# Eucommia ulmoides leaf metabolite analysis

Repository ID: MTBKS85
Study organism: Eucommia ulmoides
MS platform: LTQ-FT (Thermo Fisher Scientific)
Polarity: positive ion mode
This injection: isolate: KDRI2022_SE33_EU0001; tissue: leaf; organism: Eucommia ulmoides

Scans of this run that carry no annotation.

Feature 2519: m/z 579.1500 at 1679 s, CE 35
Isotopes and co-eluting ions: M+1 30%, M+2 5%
**above 25% of base peak** 561.087, 453.134, 435.091, 427.036, 409.079, 301.079, 291.087
**5-25%** 439.144, 421.115, 411.128, 313.142, 303.117, 289.151, 287.153, 275.072, 273.097, 271.090, 247.189

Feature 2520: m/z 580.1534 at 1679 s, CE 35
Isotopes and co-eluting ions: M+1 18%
**above 25% of base peak** 562.104, 454.129, 436.125, 428.067, 427.031, 410.104, 409.047, 291.154
**5-25%** 453.220, 435.062, 412.151, 411.186, 302.083, 301.068, 292.126, 290.174, 289.078, 247.084

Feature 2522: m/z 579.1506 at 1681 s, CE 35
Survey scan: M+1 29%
**above 25% of base peak** 561.090, 453.023, 435.182, 427.107, 409.115, 301.131, 291.089
**5-25%** 439.162, 421.116, 411.129, 303.076, 289.085, 287.087, 275.127, 273.147, 271.174, 259.178, 247.143

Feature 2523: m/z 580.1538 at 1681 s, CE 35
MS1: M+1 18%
**above 25% of base peak** 562.165, 454.011, 436.194, 428.006, 427.010, 410.110, 409.125
**5-25%** 452.968, 435.064, 412.197, 302.078, 301.108, 292.079, 291.157, 290.178, 289.071, 248.195, 247.186

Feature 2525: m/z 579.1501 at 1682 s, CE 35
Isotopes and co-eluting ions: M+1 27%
**above 25% of base peak** 561.174, 453.033, 435.198, 427.077, 409.136, 301.078, 291.070
**5-25%** 439.160, 421.083, 411.226, 313.115, 303.105, 289.124, 287.160, 275.106, 273.074, 271.128, 247.098

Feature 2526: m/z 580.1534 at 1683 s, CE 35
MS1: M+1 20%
**above 25% of base peak** 562.088, 454.110, 453.187, 436.136, 428.034, 427.033, 410.102, 409.101, 291.153
**5-25%** 440.159, 435.095, 412.105, 411.155, 302.155, 301.061, 292.138, 289.092, 247.086

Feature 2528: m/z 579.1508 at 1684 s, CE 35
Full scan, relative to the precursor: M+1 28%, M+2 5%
**above 25% of base peak** 561.107, 453.069, 435.198, 427.056, 409.070, 291.096
**5-25%** 439.161, 421.098, 411.140, 313.150, 303.104, 301.183, 289.117, 287.191, 275.096, 273.117, 271.049, 247.125

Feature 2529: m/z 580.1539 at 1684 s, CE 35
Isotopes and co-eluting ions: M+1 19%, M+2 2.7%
**above 25% of base peak** 562.155, 561.068, 454.030, 453.011, 436.215, 435.124, 428.027, 427.045, 410.102, 409.097, 301.129, 291.092
**5-25%** 412.124, 411.133, 302.122, 292.106, 289.105, 247.092

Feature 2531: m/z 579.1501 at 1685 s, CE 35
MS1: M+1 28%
**above 25% of base peak** 561.083, 453.064, 435.126, 427.137, 409.091, 301.112, 291.174
**5-25%** 439.109, 421.062, 411.153, 303.185, 289.161, 287.149, 283.049, 275.177, 273.128, 271.139, 247.143

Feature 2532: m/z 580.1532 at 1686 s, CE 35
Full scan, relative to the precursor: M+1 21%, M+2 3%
**above 25% of base peak** 562.221, 561.175, 454.123, 453.043, 436.122, 435.181, 428.049, 427.033, 410.104, 409.121, 301.101, 291.083, 247.103
**5-25%** 412.137, 411.154, 302.069, 292.189, 289.077

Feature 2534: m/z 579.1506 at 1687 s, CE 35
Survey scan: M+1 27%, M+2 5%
**above 25% of base peak** 561.099, 453.043, 435.142, 427.021, 409.114, 301.062, 291.074
**5-25%** 439.120, 421.133, 411.178, 313.119, 303.185, 289.080, 287.153, 275.133, 273.197, 271.169, 247.139

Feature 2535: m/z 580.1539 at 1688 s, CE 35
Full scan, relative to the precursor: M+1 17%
**above 25% of base peak** 562.116, 454.131, 452.992, 436.240, 428.082, 427.010, 410.122, 409.160, 301.060, 291.098
**5-25%** 561.325, 440.105, 435.190, 412.178, 302.172, 292.185, 289.033, 247.148

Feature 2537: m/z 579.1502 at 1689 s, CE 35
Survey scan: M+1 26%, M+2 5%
**above 25% of base peak** 561.157, 453.047, 435.109, 427.016, 409.082, 291.177
**5-25%** 439.164, 421.111, 411.136, 313.153, 303.138, 301.121, 289.131, 287.130, 275.149, 273.036, 271.174, 247.087

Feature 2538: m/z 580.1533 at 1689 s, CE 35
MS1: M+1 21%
**above 25% of base peak** 562.009, 454.103, 436.157, 428.092, 427.013, 410.109, 409.102
**5-25%** 453.257, 440.155, 412.179, 367.201, 302.150, 301.078, 292.153, 291.092, 290.010, 248.196, 247.148

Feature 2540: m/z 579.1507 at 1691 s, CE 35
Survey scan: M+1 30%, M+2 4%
**above 25% of base peak** 561.128, 453.054, 435.120, 427.058, 409.106, 301.100, 291.177
**5-25%** 439.080, 421.066, 411.192, 313.121, 303.180, 289.150, 287.149, 275.083, 273.031, 271.053, 247.073

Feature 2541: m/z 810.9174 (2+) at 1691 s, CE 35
**above 25% of base peak** 736.581, 679.885
**5-25%** 1221.496, 1165.544, 1164.523, 1065.501, 793.627, 788.107, 737.408, 723.011, 722.380, 680.499, 666.132
**below 5%** 1222.537, 1066.496, 801.673, 792.794, 727.684

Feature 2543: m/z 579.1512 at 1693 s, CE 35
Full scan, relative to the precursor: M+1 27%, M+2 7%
**above 25% of base peak** 561.163, 453.054, 435.132, 427.031, 409.106, 301.115, 291.151
**5-25%** 439.110, 421.084, 411.120, 367.266, 303.192, 289.099, 287.149, 275.171, 273.112, 271.069, 247.155

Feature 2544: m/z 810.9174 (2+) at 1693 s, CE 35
**above 25% of base peak** 736.595, 680.462, 679.827
**5-25%** 1221.564, 1165.555, 1164.527, 1065.471, 793.549, 788.083, 737.449, 727.742, 722.632, 666.494, 665.851
**below 5%** 1222.536, 1066.471, 994.450, 801.625

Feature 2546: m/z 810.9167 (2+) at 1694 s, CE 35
**above 25% of base peak** 1164.520, 788.112, 736.992, 736.392, 680.042
**5-25%** 1222.553, 1221.543, 1165.561, 1066.459, 1065.512, 994.464, 793.463, 792.823, 728.106, 723.037, 722.397, 680.876, 666.056

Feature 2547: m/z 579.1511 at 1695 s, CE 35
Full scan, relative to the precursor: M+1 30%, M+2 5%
**above 25% of base peak** 561.242, 453.015, 435.152, 427.039, 409.206, 367.243, 301.059, 291.121
**5-25%** 547.312, 439.087, 422.257, 421.163, 411.238, 303.171, 289.114, 287.132, 271.170, 247.095

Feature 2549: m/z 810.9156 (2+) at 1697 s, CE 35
**above 25% of base peak** 736.575, 680.050
**5-25%** 1221.563, 1165.483, 1164.478, 1065.457, 793.252, 788.583, 787.882, 737.451, 722.665, 666.089
**below 5%** 1222.576, 1066.486, 994.448, 801.669, 728.110, 681.036

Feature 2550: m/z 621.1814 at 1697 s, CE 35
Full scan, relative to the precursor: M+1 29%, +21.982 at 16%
**above 25% of base peak** 603.117, 585.150, 483.100
**5-25%** 567.210, 555.174, 537.099, 525.200, 501.166
**below 5%** 549.106, 507.135

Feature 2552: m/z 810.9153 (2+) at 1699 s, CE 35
**above 25% of base peak** 1164.500, 788.111, 736.983, 736.327, 680.076, 666.091
**5-25%** 1221.540, 1165.527, 1066.496, 1065.467, 994.419, 801.705, 794.038, 793.189, 727.748, 723.109, 722.400, 680.959

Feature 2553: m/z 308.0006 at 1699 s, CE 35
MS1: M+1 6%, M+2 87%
**above 25% of base peak** 280.016, 265.959, 244.069, 201.989
**5-25%** 245.068, 209.096, 208.101, 174.993
**below 5%** 237.977, 222.980, 216.066, 180.148

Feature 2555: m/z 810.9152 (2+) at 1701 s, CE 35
**above 25% of base peak** 736.546, 679.862
**5-25%** 1221.576, 1165.567, 1164.515, 1065.494, 793.615, 788.106, 737.396, 727.736, 722.617, 680.495, 666.120
**below 5%** 1222.561, 1066.474, 994.437, 792.787, 308.216

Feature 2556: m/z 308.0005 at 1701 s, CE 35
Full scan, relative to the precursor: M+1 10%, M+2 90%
**above 25% of base peak** 279.980, 265.933, 244.043, 201.991
**5-25%** 245.073, 209.076, 208.069, 175.019
**below 5%** 237.993, 223.019, 216.111, 180.059, 131.144

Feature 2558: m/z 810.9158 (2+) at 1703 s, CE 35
**above 25% of base peak** 1164.511, 788.110, 737.009, 736.373, 722.614, 680.510, 679.855
**5-25%** 1222.588, 1221.563, 1165.534, 1066.563, 1065.469, 994.463, 801.731, 793.180, 727.679, 666.077
**below 5%** 308.214

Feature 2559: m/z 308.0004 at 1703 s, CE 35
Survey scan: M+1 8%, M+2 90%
**above 25% of base peak** 279.994, 265.948, 244.057, 202.033
**5-25%** 245.118, 209.199, 208.138, 175.049
**below 5%** 238.060, 223.095, 216.082, 180.056, 131.126

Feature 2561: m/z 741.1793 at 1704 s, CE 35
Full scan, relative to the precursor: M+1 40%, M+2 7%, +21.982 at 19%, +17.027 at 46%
**above 25% of base peak** 589.006, 451.006, 341.155
**5-25%** 722.981, 571.202, 433.118, 409.160, 313.074, 301.145, 289.058
**below 5%** 665.025, 601.038, 582.735, 453.076, 435.158, 411.235, 311.163, 247.165

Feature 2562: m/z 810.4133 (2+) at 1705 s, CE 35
**above 25% of base peak** 736.557, 679.797
**5-25%** 1221.559, 1165.585, 1164.521, 1065.527, 793.154, 788.161, 737.483, 722.643, 680.461, 666.578, 665.866
**below 5%** 1066.554, 994.421, 801.508, 794.019, 727.652

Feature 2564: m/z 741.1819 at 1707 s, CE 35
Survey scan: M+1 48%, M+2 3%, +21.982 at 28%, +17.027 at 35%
**above 25% of base peak** 589.046, 451.040, 341.064
**5-25%** 723.174, 571.162, 433.085, 409.187, 313.202, 301.131, 289.059
**below 5%** 665.202, 601.147, 583.152, 453.068, 435.178, 411.219, 323.090, 311.195

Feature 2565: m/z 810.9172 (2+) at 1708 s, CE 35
**above 25% of base peak** 736.572, 680.026
**5-25%** 1222.565, 1221.552, 1165.540, 1164.517, 1066.460, 1065.488, 793.551, 788.120, 737.443, 723.013, 722.398, 666.006
**below 5%** 994.449, 792.789, 727.717, 680.966

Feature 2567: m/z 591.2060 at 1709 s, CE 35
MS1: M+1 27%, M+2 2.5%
**above 25% of base peak** 561.248, 429.180, 351.138
**5-25%** 573.268, 560.148, 543.152, 399.182, 381.147, 365.153, 363.122, 338.191, 337.181, 232.007
**below 5%** 529.276, 397.039, 309.176, 219.065, 175.068

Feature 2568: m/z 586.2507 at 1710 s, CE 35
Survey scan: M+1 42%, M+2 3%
**above 25% of base peak** 568.493, 567.819
**5-25%** 563.719, 550.367, 526.073, 524.265, 515.392, 496.828, 475.356, 464.398, 439.036, 429.224, 390.678, 382.212, 353.806, 330.248, 319.317, 307.234

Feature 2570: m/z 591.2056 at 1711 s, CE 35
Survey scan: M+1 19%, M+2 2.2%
**above 25% of base peak** 561.226, 429.159, 351.102
**5-25%** 573.178, 560.269, 559.597, 543.337, 399.089, 381.114, 365.241, 363.150, 338.163, 337.098, 232.176
**below 5%** 529.239, 411.236, 219.076, 175.122

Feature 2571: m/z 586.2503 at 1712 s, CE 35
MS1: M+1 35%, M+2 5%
**above 25% of base peak** 568.258, 555.624, 537.345
**5-25%** 576.722, 561.404, 546.807, 542.172, 540.114, 526.037, 516.283, 509.863, 505.263, 466.100, 457.206, 445.458, 440.317, 428.313, 419.096

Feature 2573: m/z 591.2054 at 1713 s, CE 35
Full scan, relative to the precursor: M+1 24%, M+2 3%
**above 25% of base peak** 561.217, 429.162, 351.088
**5-25%** 573.175, 560.053, 543.266, 399.154, 381.154, 365.170, 363.076, 338.030, 337.091, 232.095
**below 5%** 529.168, 309.197, 219.121, 175.122

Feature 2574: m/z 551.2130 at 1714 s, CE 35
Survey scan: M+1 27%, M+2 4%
**above 25% of base peak** 533.120, 507.271, 504.808, 492.132, 465.349, 453.021, 351.183, 303.072
**5-25%** 542.436, 534.142, 458.213, 446.019, 418.988, 411.348, 346.155, 304.289, 266.103, 261.162

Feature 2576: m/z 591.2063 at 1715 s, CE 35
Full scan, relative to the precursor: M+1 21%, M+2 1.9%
**above 25% of base peak** 561.230, 429.163, 351.214
**5-25%** 573.254, 560.247, 543.168, 399.282, 381.120, 365.233, 363.123, 338.168, 337.152, 232.125
**below 5%** 559.459, 529.138, 397.089, 219.106, 175.142

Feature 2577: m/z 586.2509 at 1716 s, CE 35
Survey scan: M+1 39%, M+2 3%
**above 25% of base peak** 568.287, 567.675, 515.766, 498.004, 454.431, 445.018, 424.246
**5-25%** 570.411, 562.301, 558.151, 557.431, 544.512, 540.411, 529.563, 526.223, 398.383, 377.875, 302.249

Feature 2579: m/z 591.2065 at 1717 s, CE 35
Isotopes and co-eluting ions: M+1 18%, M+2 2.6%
**above 25% of base peak** 561.207, 429.154, 351.195
**5-25%** 573.144, 560.046, 543.189, 399.207, 381.173, 365.135, 363.117, 338.134, 337.145, 232.116
**below 5%** 529.315, 411.239, 397.242, 219.059, 175.085

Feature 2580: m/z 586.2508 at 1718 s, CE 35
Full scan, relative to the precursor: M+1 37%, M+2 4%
**above 25% of base peak** 571.158, 568.267, 556.345, 540.418, 536.787, 494.032, 424.267, 260.325
**5-25%** 563.600, 554.321, 524.291, 466.273, 453.304, 398.360, 394.074, 385.317, 371.948, 316.268

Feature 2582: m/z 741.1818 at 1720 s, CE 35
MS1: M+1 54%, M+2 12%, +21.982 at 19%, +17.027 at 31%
**above 25% of base peak** 589.032, 450.999, 341.061
**5-25%** 723.175, 571.192, 433.137, 409.104, 313.080, 289.139
**below 5%** 705.029, 613.082, 601.065, 583.084, 453.125, 411.219, 323.153, 311.101, 301.177

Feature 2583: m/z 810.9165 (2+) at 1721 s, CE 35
**above 25% of base peak** 736.584, 680.057, 397.145
**5-25%** 1221.526, 1165.547, 1164.497, 1065.509, 793.248, 788.464, 787.854, 737.470, 722.662, 666.503, 665.867
**below 5%** 1222.512, 793.980, 728.105, 680.905

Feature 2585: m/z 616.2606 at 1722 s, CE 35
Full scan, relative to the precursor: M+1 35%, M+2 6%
**above 25% of base peak** 598.204, 588.262, 556.229, 552.482, 525.732, 494.063
**5-25%** 584.261, 572.302, 569.857, 566.509, 498.429, 486.047, 478.296, 455.390, 454.191, 419.071, 417.760, 316.765

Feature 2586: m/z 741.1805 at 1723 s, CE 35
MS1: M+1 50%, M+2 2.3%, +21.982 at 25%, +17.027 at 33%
**above 25% of base peak** 589.034, 451.002, 341.047
**5-25%** 722.968, 665.200, 571.203, 433.189, 409.229, 313.073, 301.141, 289.156
**below 5%** 705.034, 601.078, 583.156, 453.127, 435.095, 411.180, 311.146

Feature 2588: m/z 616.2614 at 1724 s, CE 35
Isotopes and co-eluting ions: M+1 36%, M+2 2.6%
**above 25% of base peak** 599.218, 598.217, 588.123, 556.338, 545.632, 491.818, 455.306, 454.257, 419.024, 414.206, 395.271
**5-25%** 591.746, 580.239, 554.081, 530.715, 450.148, 441.237, 247.086

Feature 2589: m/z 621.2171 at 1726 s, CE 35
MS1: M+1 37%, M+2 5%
**above 25% of base peak** 591.219, 459.169, 381.174
**5-25%** 590.021, 429.194, 411.132, 395.202, 393.180
**below 5%** 603.224, 368.162, 367.204, 249.201, 232.090, 205.126

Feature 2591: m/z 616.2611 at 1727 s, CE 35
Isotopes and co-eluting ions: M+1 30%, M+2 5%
**above 25% of base peak** 598.875, 598.077, 593.783, 588.061, 584.378, 558.482, 556.245, 554.271, 539.584, 534.511, 525.817, 454.475, 453.874, 452.065, 426.519
**5-25%** 594.437, 572.320, 543.360

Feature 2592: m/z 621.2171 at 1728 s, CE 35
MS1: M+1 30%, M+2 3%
**above 25% of base peak** 591.207, 459.157, 381.141
**5-25%** 590.128, 429.190, 411.208, 395.167, 393.140, 367.162
**below 5%** 603.185, 573.225, 368.135, 249.047, 232.160, 205.067

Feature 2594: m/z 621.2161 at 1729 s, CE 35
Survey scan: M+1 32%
**above 25% of base peak** 591.194, 459.161
**5-25%** 590.116, 429.146, 411.173, 395.204, 393.219, 381.143, 367.139
**below 5%** 603.192, 589.362, 368.162, 249.089, 232.199, 205.100

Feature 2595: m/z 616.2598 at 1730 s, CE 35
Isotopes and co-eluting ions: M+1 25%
**above 25% of base peak** 598.137, 562.071, 555.980, 525.836, 454.254, 446.955, 429.299, 417.422, 389.383
**5-25%** 599.180, 593.729, 588.362, 573.392, 554.463, 455.250, 453.314, 436.051, 421.093

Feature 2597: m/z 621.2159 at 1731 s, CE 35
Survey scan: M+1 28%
**above 25% of base peak** 591.217, 459.184
**5-25%** 590.132, 429.146, 411.154, 395.143, 393.138, 381.244, 367.087
**below 5%** 603.132, 460.253, 368.129, 249.183, 205.189

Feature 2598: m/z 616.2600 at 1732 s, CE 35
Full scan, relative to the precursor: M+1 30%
**above 25% of base peak** 606.867, 598.327, 588.143, 584.398, 572.066, 566.808, 556.352, 554.332, 545.632, 540.981, 536.918, 534.941, 494.469, 490.708, 454.374, 453.474, 444.764, 417.319

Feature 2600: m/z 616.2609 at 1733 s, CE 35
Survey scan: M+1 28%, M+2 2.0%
**above 25% of base peak** 599.392, 598.278, 588.306, 586.199, 572.254, 568.252, 556.095, 554.387, 544.180, 540.537, 525.608, 468.256, 454.316, 453.325, 447.161, 446.371, 355.351, 350.169

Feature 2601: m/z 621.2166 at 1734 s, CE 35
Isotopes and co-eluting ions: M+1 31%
**above 25% of base peak** 591.237, 459.152, 381.227
**5-25%** 590.111, 429.252, 411.183, 395.106, 393.135
**below 5%** 603.177, 589.396, 573.184, 368.099, 367.081, 249.177, 232.111, 205.066

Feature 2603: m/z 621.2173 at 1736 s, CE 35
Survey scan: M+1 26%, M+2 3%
**above 25% of base peak** 591.229, 459.157, 381.107
**5-25%** 590.156, 429.251, 411.174, 395.118, 393.159, 367.128
**below 5%** 603.303, 368.011, 249.148, 232.157, 205.034

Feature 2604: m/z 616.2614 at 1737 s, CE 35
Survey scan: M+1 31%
**above 25% of base peak** 607.014, 598.337, 579.609, 572.312, 566.392, 556.322, 545.410, 526.983, 491.897, 454.185, 453.439, 447.289, 439.391, 436.355
**5-25%** 591.739, 539.615, 535.098, 489.884

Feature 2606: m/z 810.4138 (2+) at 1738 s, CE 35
**above 25% of base peak** 736.559, 680.461, 679.785
**5-25%** 1221.554, 1165.542, 1164.530, 1065.551, 793.594, 788.095, 737.449, 727.721, 722.621, 666.122
**below 5%** 1222.568, 994.405, 801.685, 788.870, 308.307

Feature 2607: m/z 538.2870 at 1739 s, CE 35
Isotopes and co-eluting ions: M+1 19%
**above 25% of base peak** 529.381, 520.320, 494.358, 476.363, 466.449, 391.233, 379.384, 209.033
**5-25%** 522.265, 509.977, 479.715, 465.487, 457.388, 439.084, 383.022, 375.259, 328.301, 221.781
